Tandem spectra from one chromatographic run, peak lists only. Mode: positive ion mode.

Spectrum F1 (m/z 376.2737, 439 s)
{123.1221, 4}; {137.1586, 5}; {293.3500, 3}; {295.3115, 72}; {297.3014, 3}; {313.2579, 100}; {331.2773, 8}; {341.3676, 4}; {344.3957, 4}; {358.3281, 23}; {359.3277, 15}

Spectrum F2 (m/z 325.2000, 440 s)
{97.1218, 6}; {113.0880, 7}; {137.1753, 23}; {139.1669, 10}; {140.1576, 6}; {141.0358, 7}; {151.0638, 4}; {153.1127, 4}; {163.1161, 4}; {167.1837, 6}; {169.1630, 4}; {177.1922, 5}; {179.2148, 9}; {181.1754, 8}; {185.2267, 5}; {193.2184, 5}; {209.1195, 4}; {213.2226, 6}; {221.2693, 4}; {227.2780, 11}; {235.1643, 6}; {243.2381, 24}; {250.1404, 5}; {251.2829, 11}; {253.1274, 10}; {261.2349, 5}; {267.1655, 14}; {275.3222, 5}; {277.2266, 4}; {279.2848, 28}; {283.2070, 14}; {289.2447, 30}; {290.8347, 6}; {293.2257, 45}; {307.3635, 100}; {308.3116, 11}

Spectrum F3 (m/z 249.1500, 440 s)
{113.1328, 4}; {127.1184, 17}; {132.1754, 4}; {135.1376, 5}; {149.1202, 7}; {175.1674, 6}; {187.1989, 5}; {189.1877, 11}; {191.2114, 6}; {203.1809, 40}; {203.9106, 4}; {207.1812, 7}; {213.2003, 6}; {221.1667, 7}; {231.2388, 100}; {232.1797, 4}

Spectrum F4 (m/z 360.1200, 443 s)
{139.1847, 3}; {183.2310, 4}; {277.2951, 24}; {286.1879, 9}; {297.3405, 23}; {315.3376, 22}; {325.3488, 6}; {328.3755, 6}; {342.3981, 100}; {343.3093, 23}

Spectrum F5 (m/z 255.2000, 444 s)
{109.1472, 3}; {113.1158, 6}; {154.1838, 14}; {179.2105, 3}; {181.1632, 3}; {191.2422, 5}; {195.2163, 14}; {197.1833, 3}; {209.2163, 6}; {219.1900, 12}; {223.2068, 4}; {227.1891, 9}; {237.2539, 100}; {238.1404, 8}

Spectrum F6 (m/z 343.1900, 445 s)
{143.0218, 3}; {199.1520, 5}; {221.1643, 4}; {225.1317, 6}; {243.1880, 100}; {269.2188, 4}; {281.2464, 5}; {299.2706, 9}; {307.2984, 4}; {311.3117, 5}; {325.3236, 20}; {326.3418, 5}

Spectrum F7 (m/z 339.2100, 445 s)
{163.0727, 16}; {239.1251, 3}; {245.1508, 4}; {263.1616, 100}; {293.1722, 3}; {309.2032, 6}; {339.2144, 23}

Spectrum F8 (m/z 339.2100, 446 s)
{263.2196, 100}; {263.8507, 7}; {293.2539, 5}; {303.2965, 4}; {307.2703, 5}; {309.2768, 11}; {321.2887, 17}

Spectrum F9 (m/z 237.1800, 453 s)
{109.1410, 7}; {113.0889, 8}; {114.0913, 5}; {179.1379, 8}; {181.1895, 4}; {191.1641, 5}; {195.1241, 17}; {201.2262, 6}; {219.1814, 100}; {219.8658, 9}

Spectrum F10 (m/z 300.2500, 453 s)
{97.1159, 10}; {109.1015, 13}; {121.8470, 9}; {128.8927, 11}; {132.9797, 10}; {151.0757, 13}; {153.0720, 10}; {153.1290, 13}; {162.0548, 29}; {177.9767, 10}; {196.1418, 34}; {219.1732, 16}; {237.1848, 100}; {255.1955, 37}; {265.1791, 14}; {272.0016, 11}; {290.0259, 11}

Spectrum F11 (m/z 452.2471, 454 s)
{97.0494, 3}; {113.0470, 5}; {242.2665, 6}; {388.3836, 25}; {389.4143, 100}; {394.4128, 5}; {406.3038, 15}; {407.3729, 46}; {418.4084, 3}; {420.3318, 7}; {434.4571, 20}; {435.3913, 16}

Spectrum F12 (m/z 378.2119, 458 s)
{85.1063, 7}; {95.0849, 9}; {97.0912, 18}; {99.0673, 23}; {100.9664, 7}; {111.1152, 8}; {113.1002, 19}; {121.0879, 8}; {125.1216, 17}; {137.1499, 5}; {139.1676, 7}; {141.1703, 11}; {155.1840, 7}; {157.0358, 9}; {171.1408, 7}; {220.2207, 5}; {227.2510, 6}; {231.2778, 5}; {248.1758, 18}; {276.3003, 5}; {277.3299, 14}; {294.1965, 14}; {315.1993, 19}; {317.1704, 5}; {318.3519, 9}; {319.2779, 5}; {320.3007, 6}; {322.2749, 5}; {332.2628, 23}; {333.2986, 15}; {342.2292, 4}; {343.3347, 5}; {346.3568, 21}; {359.4317, 18}; {360.3665, 100}; {361.3005, 31}

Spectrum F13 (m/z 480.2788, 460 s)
{123.1268, 15}; {137.0818, 5}; {139.1220, 5}; {276.2162, 7}; {339.3704, 21}; {348.2989, 5}; {350.4041, 64}; {351.3832, 5}; {360.3262, 5}; {361.2513, 9}; {364.3669, 6}; {367.1121, 7}; {374.4491, 6}; {378.3735, 6}; {379.3657, 12}; {383.4534, 5}; {388.3999, 100}; {393.4177, 7}; {399.2889, 9}; {403.4933, 15}; {404.4772, 7}; {417.1848, 42}; {418.3942, 8}; {420.4430, 8}; {421.4910, 8}; {424.5176, 7}; {433.6719, 7}; {434.4320, 50}; {435.4022, 63}; {436.3566, 5}; {444.2200, 14}; {445.3929, 11}; {448.3393, 32}; {461.4157, 19}; {462.5143, 57}; {463.5089, 26}

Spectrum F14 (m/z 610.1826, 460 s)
{149.0448, 41}; {167.0553, 18}; {221.0840, 52}; {225.0430, 9}; {239.0947, 33}; {266.9983, 4}; {268.9777, 4}; {281.0511, 25}; {285.0095, 100}; {299.0616, 49}; {344.9761, 15}; {355.0696, 97}; {400.9844, 22}; {415.0359, 7}; {418.9945, 18}

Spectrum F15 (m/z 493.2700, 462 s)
{195.2497, 4}; {266.2634, 8}; {320.8310, 5}; {353.4358, 5}; {363.4337, 4}; {365.0789, 12}; {371.3722, 4}; {376.4128, 5}; {387.7544, 6}; {388.4382, 45}; {390.3574, 4}; {392.4141, 6}; {402.4465, 9}; {406.4106, 69}; {409.1046, 7}; {415.5092, 5}; {416.4576, 7}; {417.4469, 4}; {420.7936, 7}; {429.4064, 5}; {430.4962, 11}; {433.4189, 10}; {435.4479, 12}; {442.5109, 5}; {447.4230, 15}; {448.4413, 100}; {449.4063, 11}; {452.8935, 10}; {457.5266, 7}; {458.5360, 5}; {461.3972, 28}; {474.5086, 12}; {475.4712, 53}; {476.5793, 11}; {477.5811, 6}; {484.3084, 7}

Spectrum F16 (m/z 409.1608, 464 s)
{307.3719, 6}; {308.3239, 100}; {309.3220, 96}; {310.0340, 5}; {335.3920, 5}; {338.3972, 7}; {349.3949, 8}; {351.4013, 3}; {363.3414, 12}; {364.3659, 46}; {377.4005, 6}; {390.4014, 20}; {391.4136, 46}; {392.3664, 9}

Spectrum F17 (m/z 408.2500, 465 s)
{306.2910, 7}; {308.3217, 100}; {337.3594, 5}; {363.3401, 7}; {390.3771, 25}; {391.3843, 5}

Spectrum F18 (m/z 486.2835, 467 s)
{100.1150, 6}; {267.2212, 6}; {360.2111, 4}; {369.3512, 5}; {372.1610, 4}; {385.2215, 5}; {385.9684, 3}; {387.2856, 100}; {405.3185, 4}; {423.3397, 14}; {425.4571, 4}; {426.3374, 7}; {428.3476, 3}; {440.4344, 5}; {441.3773, 13}; {451.4363, 3}; {453.3654, 5}; {454.3473, 8}; {468.4122, 25}; {469.3929, 14}; {476.7924, 4}; {477.7259, 16}

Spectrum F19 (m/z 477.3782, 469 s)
{348.3860, 7}; {364.4283, 9}; {376.4044, 100}; {377.3927, 67}; {378.3700, 13}; {419.3879, 4}; {432.3878, 6}; {459.3788, 5}

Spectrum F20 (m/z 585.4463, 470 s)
{138.1321, 28}; {153.1631, 5}; {210.2199, 100}; {210.8442, 14}

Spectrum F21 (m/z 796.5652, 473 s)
{159.0921, 19}; {235.1712, 39}; {253.3163, 14}; {279.7820, 13}; {333.3478, 31}; {336.4006, 25}; {388.4190, 26}; {420.4949, 18}; {421.3943, 36}; {451.3819, 15}; {479.0229, 17}; {495.5938, 20}; {575.7114, 11}; {581.3373, 22}; {594.2896, 52}; {595.6426, 21}; {615.5077, 23}; {622.2822, 21}; {638.6989, 17}; {648.4072, 38}; {652.5341, 12}; {655.7743, 12}; {656.5020, 12}; {661.0474, 13}; {679.8610, 27}; {691.4211, 14}; {697.7413, 13}; {698.4314, 15}; {701.0090, 31}; {704.6276, 24}; {717.2571, 11}; {733.4611, 39}; {760.2406, 42}; {764.8528, 43}; {778.5623, 100}; {779.4960, 22}

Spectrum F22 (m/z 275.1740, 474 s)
{137.1083, 4}; {149.1285, 6}; {177.2235, 5}; {187.1589, 3}; {201.1799, 4}; {215.2279, 9}; {217.2358, 13}; {218.2541, 7}; {219.1521, 100}; {229.2121, 9}; {231.2220, 4}; {243.2523, 5}; {247.2693, 9}; {257.2385, 40}; {258.2987, 8}

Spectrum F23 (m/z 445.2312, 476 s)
{141.1601, 3}; {227.2554, 3}; {249.1633, 7}; {257.8438, 5}; {282.3325, 4}; {297.2538, 4}; {309.0336, 4}; {335.1988, 6}; {341.0564, 5}; {357.3476, 4}; {369.3545, 6}; {371.2716, 10}; {381.4442, 4}; {382.4250, 6}; {385.3015, 9}; {387.1470, 4}; {388.3527, 3}; {400.3393, 5}; {402.4399, 38}; {409.6800, 7}; {411.4610, 3}; {413.3951, 6}; {427.4755, 28}; {429.2108, 100}

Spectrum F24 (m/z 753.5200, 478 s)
{136.9601, 5}; {180.9923, 5}; {240.1185, 5}; {275.3164, 6}; {311.8612, 6}; {376.2588, 33}; {377.2621, 100}; {378.2662, 56}; {405.2874, 6}; {432.2293, 5}; {466.6995, 5}; {511.3311, 6}; {530.0905, 5}; {533.5202, 6}; {534.2517, 5}; {706.6851, 5}

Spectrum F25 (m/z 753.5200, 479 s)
{376.3867, 58}; {377.3757, 100}; {378.3584, 55}

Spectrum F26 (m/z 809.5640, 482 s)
{287.3452, 4}; {362.2612, 8}; {363.3022, 5}; {376.4644, 15}; {416.4594, 7}; {432.3213, 10}; {433.3796, 11}; {434.3703, 100}; {435.5271, 8}; {452.3558, 3}; {525.5997, 5}; {579.6123, 3}; {624.6750, 3}; {635.4974, 10}; {703.2556, 4}; {705.0096, 9}; {712.1332, 6}; {721.4644, 3}; {725.2709, 4}; {739.6465, 4}; {747.3463, 4}; {755.6829, 3}; {772.9861, 5}; {777.7876, 9}; {791.7212, 21}; {792.7205, 5}; {799.0310, 4}

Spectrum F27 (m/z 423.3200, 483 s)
{378.4490, 100}; {379.1206, 11}

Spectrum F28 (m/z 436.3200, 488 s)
{295.3402, 4}; {335.7412, 6}; {376.4008, 22}; {377.3974, 100}; {378.4164, 12}; {391.2977, 4}; {418.3933, 8}; {419.4214, 6}

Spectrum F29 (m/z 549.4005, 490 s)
{156.1577, 8}; {174.1778, 17}; {376.4192, 50}; {377.1486, 6}; {531.5692, 100}; {532.2039, 6}

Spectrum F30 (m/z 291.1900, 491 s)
{139.1574, 4}; {141.0684, 4}; {149.0949, 14}; {169.1917, 10}; {189.1949, 7}; {193.1936, 4}; {209.2630, 97}; {215.1920, 5}; {217.2278, 9}; {227.2625, 8}; {233.2681, 17}; {245.1795, 31}; {246.1166, 4}; {247.2279, 6}; {259.2813, 4}; {261.2770, 3}; {262.3200, 5}; {263.2654, 19}; {273.2986, 100}; {274.2837, 50}; {275.1570, 8}

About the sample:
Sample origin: Homo sapiens
Mass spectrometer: LTQ Orbitrap Velos
Preparation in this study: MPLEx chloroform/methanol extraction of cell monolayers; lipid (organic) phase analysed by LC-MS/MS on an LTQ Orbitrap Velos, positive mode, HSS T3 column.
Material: primary human airway epithelial cells
Treatment: icMERS-CoV infection
Time: 12 h
Method: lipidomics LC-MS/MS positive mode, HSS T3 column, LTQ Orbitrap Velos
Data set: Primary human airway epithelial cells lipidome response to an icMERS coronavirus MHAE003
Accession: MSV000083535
